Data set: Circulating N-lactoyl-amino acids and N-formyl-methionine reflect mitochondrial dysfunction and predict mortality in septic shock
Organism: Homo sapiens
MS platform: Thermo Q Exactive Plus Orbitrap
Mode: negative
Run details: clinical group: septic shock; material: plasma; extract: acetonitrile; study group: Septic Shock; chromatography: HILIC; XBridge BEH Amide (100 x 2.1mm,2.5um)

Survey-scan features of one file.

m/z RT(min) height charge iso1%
89.022 5.13 3.5e5 - -
216.099 5.13 2.7e5 - -
120.057 5.13 2.4e5 - -
93.046 5.13 2.2e5 - -
156.043 5.13 2.1e5 - -
77.015 5.13 2.0e5 - -
118.918 5.13 1.7e5 - -
103.052 5.13 1.7e5 - -
348.143 5.15 9.5e5 - -
163.061 5.15 8.9e5 - -
446.203 5.15 8.4e5 - -
162.059 5.15 7.8e5 - -
109.041 5.15 6.6e5 - -
213.049 5.15 6.4e5 - -
316.126 5.15 4.9e5 - -
219.064 5.15 4.7e5 - -
171.066 5.15 3.2e5 - -
76.023 5.15 1.9e5 - -
320.110 5.15 1.5e5 - -
120.045 5.15 1.3e5 - -
218.040 5.15 1.2e5 - -
71.034 5.15 1.2e5 - -
265.092 5.15 1.1e5 - -
264.072 5.15 1.0e5 - -
166.062 5.17 9.1e5 - -
187.080 5.17 7.6e5 - -
202.120 5.17 7.0e5 - -
97.030 5.17 6.8e5 - -
122.045 5.17 5.7e5 - -
244.094 5.17 5.6e5 - -
183.069 5.17 5.6e5 - -
153.017 5.17 5.1e5 - -
102.046 5.17 3.8e5 - -
329.109 5.17 3.4e5 - -
567.318 5.17 3.4e5 - -
553.189 5.17 3.1e5 - -
159.030 5.17 2.9e5 - -
227.079 5.17 2.5e5 - -
110.045 5.17 2.4e5 - -
547.169 5.17 2.2e5 - -
193.035 5.17 2.1e5 - -
377.146 5.17 2.0e5 - -
91.059 5.17 2.0e5 - -
399.128 5.17 1.9e5 - -
505.146 5.17 1.9e5 - -
86.052 5.17 1.8e5 - -
335.129 5.17 1.8e5 - -
496.194 5.17 1.8e5 - -
107.042 5.17 1.8e5 - -
153.059 5.17 1.6e5 - -
183.060 5.17 1.3e5 - -
91.004 5.17 1.2e5 - -
75.000 5.18 1.1e6 - -
83.014 5.18 1.1e6 - -
434.021 5.18 9.4e5 - -
215.092 5.18 9.4e5 - -
494.214 5.18 7.7e5 1 25
225.062 5.18 7.3e5 - -
99.009 5.18 6.0e5 - -
104.035 5.18 5.6e5 - -
115.040 5.18 5.5e5 - -
231.082 5.18 5.1e5 - -
412.039 5.18 4.5e5 - -
195.066 5.18 4.0e5 - -
76.040 5.18 4.0e5 - -
173.082 5.18 3.8e5 - -
171.041 5.18 3.7e5 - -
190.054 5.18 3.4e5 - -
107.035 5.18 3.1e5 - -
324.059 5.18 2.8e5 - -
364.137 5.18 2.7e5 - -
559.209 5.18 2.0e5 - -
267.079 5.18 1.8e5 - -
152.056 5.18 1.4e5 - -
173.987 5.18 1.3e5 - -
227.087 5.20 6.5e5 - -
148.052 5.20 5.9e5 - -
282.120 5.20 5.5e5 - -
135.013 5.20 4.9e5 - -
179.064 5.20 4.8e5 - -
135.049 5.20 4.3e5 - -
135.053 5.20 3.8e5 - -
215.067 5.20 3.8e5 - -
185.084 5.20 3.3e5 - -
127.001 5.20 2.6e5 - -
375.130 5.20 2.4e5 - -
233.078 5.20 2.3e5 - -
113.029 5.20 2.2e5 - -
81.035 5.20 1.7e5 - -
302.143 5.20 1.6e5 - -
141.092 5.20 1.5e5 - -
243.135 5.20 1.4e5 - -
127.051 5.20 1.4e5 - -
207.051 5.20 1.4e5 - -
138.056 5.20 1.3e5 - -
113.036 5.20 8.8e4 - -
221.067 5.22 1.0e6 1 10
211.061 5.22 9.9e5 - -
162.041 5.22 6.4e5 - -
275.054 5.22 6.0e5 - -
231.124 5.22 5.7e5 - -
117.032 5.22 4.3e5 - -
288.140 5.22 4.3e5 - -
142.020 5.22 4.0e5 - -
303.113 5.22 2.4e5 - -
277.051 5.22 2.1e5 - -
144.045 5.22 9.5e4 - -
249.024 5.24 1.1e6 - -
267.110 5.24 6.7e5 - -
125.018 5.24 5.1e5 - -
217.108 5.24 5.0e5 - -
230.103 5.24 3.2e5 - -
111.009 5.24 1.8e5 - -
122.025 5.24 1.6e5 - -
117.929 5.24 1.5e5 - -
239.093 5.24 1.1e5 - -
127.015 5.24 1.1e5 - -
278.070 5.26 9.3e5 - -
172.025 5.26 8.7e5 - -
96.021 5.26 8.5e5 - -
329.099 5.26 7.0e5 - -
547.042 5.26 5.9e5 - -
329.088 5.26 5.2e5 - -
411.127 5.26 4.8e5 - -
200.986 5.26 4.4e5 - -
278.124 5.26 4.3e5 - -
278.981 5.26 4.0e5 - -
322.083 5.26 3.5e5 - -
372.042 5.26 3.2e5 - -
285.002 5.26 2.8e5 - -
168.981 5.26 2.7e5 - -
345.069 5.26 2.5e5 - -
191.020 5.26 2.4e5 - -
515.048 5.26 2.3e5 - -
386.060 5.26 2.3e5 - -
284.145 5.26 2.1e5 - -
199.969 5.26 2.0e5 - -
287.089 5.26 2.0e5 - -
225.088 5.26 1.6e5 - -
97.005 5.26 1.5e5 - -
400.039 5.26 1.3e5 - -
87.020 5.26 1.3e5 - -
140.010 5.26 1.3e5 - -
199.011 5.26 1.2e5 - -
84.951 5.26 1.1e5 - -
100.004 5.26 8.9e4 - -
199.007 5.26 8.6e4 - -
98.007 5.26 8.1e4 - -
373.114 5.26 6.9e4 - -
154.966 5.28 9.2e5 - -
124.015 5.28 7.7e5 - -
266.946 5.28 7.4e5 - -
187.098 5.28 6.5e5 - -
334.042 5.28 4.1e5 - -
122.000 5.28 3.3e5 - -
328.104 5.28 2.0e5 - -
525.060 5.28 2.0e5 - -
211.028 5.28 1.9e5 - -
96.960 5.28 1.5e5 - -
171.103 5.28 1.5e5 - -
81.009 5.28 1.0e5 - -
287.150 5.28 8.6e4 - -
152.010 5.28 7.1e4 - -
451.137 5.28 6.3e4 - -
167.033 5.30 2.4e5 - -
252.088 5.30 2.3e5 - -
244.127 5.30 1.6e5 - -
503.078 5.30 1.5e5 - -
598.078 5.30 1.2e5 - -
157.087 5.30 9.2e4 - -
110.025 5.30 8.2e4 - -
266.070 5.30 6.3e4 - -
252.018 5.32 9.0e5 - -
190.018 5.32 6.0e5 - -
183.066 5.32 2.8e5 - -
453.153 5.32 1.7e5 - -
90.010 5.32 6.7e4 - -
239.004 5.34 2.6e5 - -
134.895 5.34 2.2e5 - -
166.952 5.34 2.0e5 - -
379.013 5.34 2.0e5 - -
293.114 5.34 1.5e5 - -
333.069 5.34 1.4e5 - -
715.070 5.34 8.3e4 - -
356.023 5.34 7.8e4 - -
312.059 5.34 7.2e4 - -
430.050 5.34 6.0e4 - -
189.003 5.36 6.1e5 - -
88.041 5.36 5.9e5 - -
160.062 5.36 5.2e5 - -
373.006 5.36 4.2e5 - -
279.053 5.36 4.1e5 - -
180.088 5.36 2.9e5 - -
157.062 5.36 2.0e5 - -
229.108 5.36 2.0e5 - -
224.980 5.36 1.4e5 - -
194.906 5.36 1.3e5 - -
251.077 5.36 1.2e5 - -
109.029 5.36 1.2e5 - -
359.099 5.36 1.1e5 - -
415.184 5.36 8.6e4 - -
563.016 5.36 8.5e4 - -
213.077 5.36 8.0e4 - -
101.061 5.38 9.0e5 - -
373.125 5.38 6.7e5 1 7
367.105 5.38 5.8e5 - -
315.093 5.38 4.4e5 - -
321.114 5.38 2.8e5 - -
99.007 5.38 2.6e5 - -
159.077 5.38 2.4e5 - -
264.998 5.38 1.5e5 - -
248.072 5.38 1.4e5 - -
169.062 5.38 1.4e5 - -
96.970 5.38 6.2e4 - -
98.949 5.38 5.2e4 - -
166.984 5.38 5.1e4 - -
105.019 5.40 6.6e5 - -
141.067 5.40 2.0e5 - -
146.082 5.40 9.5e4 - -
220.887 5.40 7.7e4 - -
400.931 5.40 6.5e4 - -
106.041 5.40 6.0e4 - -
197.045 5.40 5.6e4 - -
376.906 5.40 5.4e4 - -
289.050 5.40 5.1e4 - -
171.066 5.42 7.2e5 - -
85.005 5.42 6.1e5 - -
191.056 5.42 3.3e5 - -
127.076 5.42 3.1e5 - -
252.893 5.42 3.0e5 - -
103.060 5.42 2.5e5 - -
94.981 5.42 2.3e5 - -
350.870 5.42 1.7e5 - -
334.839 5.42 1.3e5 - -
223.038 5.42 1.2e5 - -
95.986 5.42 1.1e5 - -
448.847 5.42 9.3e4 - -
394.859 5.42 9.1e4 - -
254.891 5.42 8.1e4 - -
84.009 5.42 7.8e4 - -
127.051 5.44 5.4e5 - -
775.847 5.44 4.2e5 1 18
288.193 5.44 2.2e5 - -
97.965 5.44 7.2e4 - -
296.882 5.44 6.9e4 - -
492.837 5.44 5.3e4 - -
181.072 5.46 4.5e5 - -
337.054 5.46 4.5e5 - -
343.074 5.46 3.4e5 - -
157.013 5.46 3.2e5 - -
190.011 5.46 2.8e5 - -
277.033 5.46 2.5e5 - -
233.007 5.46 2.1e5 - -
209.022 5.46 2.1e5 - -
225.028 5.46 2.0e5 - -
168.991 5.46 1.6e5 - -
395.987 5.46 1.5e5 - -
134.944 5.46 1.2e5 - -
244.113 5.46 1.2e5 - -
217.012 5.46 1.1e5 - -
435.031 5.46 8.5e4 - -
100.041 5.46 8.0e4 - -
183.060 5.46 7.9e4 - -
392.880 5.48 9.9e5 1 8
686.811 5.48 8.4e5 - -
588.834 5.48 7.1e5 1 12
187.001 5.48 6.7e5 - -
490.857 5.48 6.1e5 - -
452.902 5.48 5.1e5 - -
336.971 5.48 5.0e5 - -
688.811 5.48 4.3e5 1 17
434.948 5.48 3.7e5 - -
132.946 5.48 3.3e5 - -
648.852 5.48 2.7e5 - -
256.947 5.48 2.6e5 - -
354.925 5.48 2.6e5 - -
143.970 5.48 2.3e5 - -
552.877 5.48 1.8e5 - -
454.900 5.48 1.7e5 - -
492.855 5.48 1.7e5 - -
606.863 5.48 1.6e5 - -
532.925 5.48 1.6e5 - -
201.017 5.48 1.2e5 - -
212.033 5.48 1.1e5 - -
211.082 5.48 1.1e5 - -
436.947 5.48 7.0e4 - -
122.960 5.48 6.9e4 - -
644.800 5.48 6.6e4 - -
391.896 5.48 6.5e4 - -
296.919 5.48 5.6e4 - -
212.957 5.50 9.3e5 1 6
335.930 5.50 8.1e5 - -
173.082 5.50 5.8e5 - -
187.109 5.50 4.8e5 - -
550.878 5.50 4.5e5 - -
238.994 5.50 4.0e5 - -
744.853 5.50 3.8e5 - -
338.929 5.50 3.7e5 - -
784.788 5.50 3.7e5 - -
433.906 5.50 3.5e5 - -
604.866 5.50 3.4e5 - -
356.940 5.50 3.4e5 - -
454.919 5.50 3.2e5 - -
436.906 5.50 2.4e5 - -
746.852 5.50 2.1e5 - -
786.789 5.50 2.0e5 - -
285.086 5.50 2.0e5 - -
337.928 5.50 2.0e5 - -
552.895 5.50 1.9e5 - -
237.953 5.50 1.9e5 - -
290.088 5.50 1.9e5 - -
211.038 5.50 1.6e5 - -
882.765 5.50 1.5e5 - -
293.919 5.50 1.4e5 - -
534.884 5.50 1.4e5 - -
158.983 5.50 1.4e5 - -
842.830 5.50 1.2e5 - -
884.762 5.50 1.1e5 - -
531.883 5.50 1.0e5 - -
650.853 5.50 9.0e4 - -
438.904 5.50 7.8e4 - -
580.935 5.52 7.4e5 - -
577.925 5.52 6.2e5 - -
238.026 5.52 4.1e5 - -
97.977 5.52 3.9e5 - -
678.912 5.52 3.1e5 - -
235.016 5.52 2.9e5 - -
675.902 5.52 2.7e5 - -
260.065 5.52 2.7e5 - -
582.934 5.52 2.7e5 - -
535.915 5.52 2.2e5 - -
579.924 5.52 2.2e5 - -
158.982 5.52 1.7e5 - -
240.952 5.52 1.6e5 - -
650.874 5.52 1.1e5 - -
326.005 5.52 9.0e4 - -
677.903 5.52 8.9e4 - -
158.922 5.52 8.8e4 - -
314.931 5.52 7.1e4 - -
102.038 5.52 6.9e4 - -
414.008 5.54 7.8e5 - -
173.053 5.54 6.0e5 - -
223.062 5.54 5.8e5 - -
417.018 5.54 5.3e5 - -
172.012 5.54 5.2e5 - -
316.031 5.54 5.1e5 - -
170.043 5.54 5.1e5 - -
511.985 5.54 5.0e5 - -
169.002 5.54 4.7e5 - -
339.961 5.54 4.5e5 - -
342.971 5.54 4.4e5 - -
410.998 5.54 4.2e5 - -
440.948 5.54 3.7e5 - -
437.938 5.54 3.6e5 - -
172.002 5.54 3.1e5 - -
319.041 5.54 2.7e5 - -
191.007 5.54 2.7e5 - -
93.055 5.54 2.7e5 - -
257.055 5.54 2.7e5 - -
289.003 5.54 2.7e5 - -
219.038 5.54 2.6e5 - -
187.997 5.54 2.4e5 - -
144.007 5.54 2.4e5 - -
514.995 5.54 2.4e5 - -
508.974 5.54 2.4e5 - -
92.048 5.54 2.3e5 - -
538.924 5.54 2.1e5 - -
609.962 5.54 2.0e5 - -
241.984 5.54 1.9e5 - -
170.033 5.54 1.9e5 - -
313.021 5.54 1.7e5 - -
244.994 5.54 1.6e5 - -
326.939 5.54 1.6e5 - -
416.006 5.54 1.4e5 - -
715.838 5.54 1.4e5 - -
442.946 5.54 1.4e5 - -
421.907 5.54 1.3e5 - -
424.917 5.54 1.0e5 - -
344.969 5.54 9.5e4 - -
187.014 5.54 9.3e4 - -
484.938 5.54 9.0e4 - -
190.025 5.54 8.3e4 - -
141.955 5.54 7.2e4 - -
156.982 5.56 7.2e5 - -
456.030 5.56 6.4e5 - -
453.020 5.56 5.6e5 - -
355.043 5.56 5.6e5 - -
175.012 5.56 3.1e5 - -
91.080 5.56 3.0e5 - -
550.997 5.56 2.7e5 - -
91.022 5.56 2.6e5 - -
159.030 5.56 2.6e5 - -
89.038 5.56 2.4e5 - -
156.977 5.56 2.2e5 - -
717.924 5.56 2.2e5 - -
147.017 5.56 1.7e5 - -
171.006 5.56 1.3e5 - -
196.985 5.56 1.1e5 - -
214.109 5.56 9.2e4 - -
171.139 5.56 8.8e4 - -
